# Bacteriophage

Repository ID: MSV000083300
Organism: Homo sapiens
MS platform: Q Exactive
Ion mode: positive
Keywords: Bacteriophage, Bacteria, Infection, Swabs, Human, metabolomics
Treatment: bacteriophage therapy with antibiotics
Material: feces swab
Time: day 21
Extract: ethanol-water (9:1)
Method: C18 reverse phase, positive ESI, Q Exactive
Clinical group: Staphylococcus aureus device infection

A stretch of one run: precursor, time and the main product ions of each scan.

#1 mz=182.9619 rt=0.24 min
strong (>30%): 134.9988 153.0095 162.9938
medium (5-30%): 116.9881 144.9831 172.9779

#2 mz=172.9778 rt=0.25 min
strong (>30%): 131.0189 155.0191 162.9939
medium (5-30%): 101.0084 105.0034 110.0137 113.0085 114.0913 119.0190 122.0137 123.0140 134.9989 137.0191 143.0192 149.0298 153.0092 161.0294 172.9783

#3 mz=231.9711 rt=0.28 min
strong (>30%): 173.0296 208.9548 214.0922
medium (5-30%): 100.0757 101.0790 165.9925 180.9601 191.0400 191.9895 192.0084 222.0189 231.9706
weak (<5%): 86.9929 105.0032 133.0345 155.0192 202.0927

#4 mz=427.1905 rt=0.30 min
strong (>30%): 109.0260 168.0995 214.0924 232.1031 282.0798
medium (5-30%): 173.0296 191.0400 359.2028

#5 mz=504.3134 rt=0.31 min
strong (>30%): 214.0924 232.1031
medium (5-30%): 173.0295 359.2028

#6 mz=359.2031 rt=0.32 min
strong (>30%): 214.0924 232.1031
medium (5-30%): 173.0296 191.0399 242.0058
weak (<5%): 230.0060

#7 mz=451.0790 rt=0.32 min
strong (>30%): 255.0201 267.0199 285.0306
medium (5-30%): 229.0055 237.0092 241.0045 243.0204 249.0101 259.0146 271.0150 273.0310 297.0313 303.0416 315.0422 327.0410 345.0526 357.0507 405.0721

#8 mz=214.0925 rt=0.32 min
strong (>30%): 173.0296 191.0400 214.0915
medium (5-30%): 86.9927 105.0034 145.0346 155.0191 155.0815 163.0452 190.9891 204.1081 208.9550
weak (<5%): 123.0137 168.1135 186.0975 196.0446

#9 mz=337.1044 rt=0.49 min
strong (>30%): 337.1046
medium (5-30%): 192.0665 230.1227 235.0504 256.1032 319.1329
weak (<5%): 55.0261 109.0651 110.0716 267.1290

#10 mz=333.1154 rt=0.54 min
strong (>30%): 333.1153
medium (5-30%): 121.0647 201.0727 207.0174
weak (<5%): 84.0807 174.0536 297.8380

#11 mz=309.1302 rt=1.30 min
strong (>30%): 309.1304
medium (5-30%): 57.0012 233.0130 239.9863 261.0075

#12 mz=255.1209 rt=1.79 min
strong (>30%): 255.1199
medium (5-30%): 70.0655 78.0910 84.0810 112.0869 128.9864 153.0549 167.0702 185.0810 211.0560 237.1112

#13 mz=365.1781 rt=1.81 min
strong (>30%): 347.1675 365.1787
medium (5-30%): 201.9777 229.1512
weak (<5%): 72.1051

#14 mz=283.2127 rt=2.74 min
strong (>30%): 70.0655 112.0870
medium (5-30%): 283.2130

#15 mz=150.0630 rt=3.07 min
strong (>30%): 106.0365 150.0627
medium (5-30%): 105.0333

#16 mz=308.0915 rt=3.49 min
strong (>30%): 290.2115 308.0918
medium (5-30%): 272.2007
weak (<5%): 262.2167

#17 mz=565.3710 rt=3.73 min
strong (>30%): 565.3781
medium (5-30%): 87.0442 89.0596 91.0545 109.8868 133.0861 142.1619 151.9487 167.0702 173.0604 184.0735 191.0691 336.1234 384.8957 488.2913

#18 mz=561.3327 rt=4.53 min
strong (>30%): 81.0701 83.0857 89.0601 97.1014 105.0701 111.0807 119.0855 125.0962 175.0970 189.1122 213.1126 227.1278 263.0698 265.0501 317.1733 419.2411 445.2576 503.2975
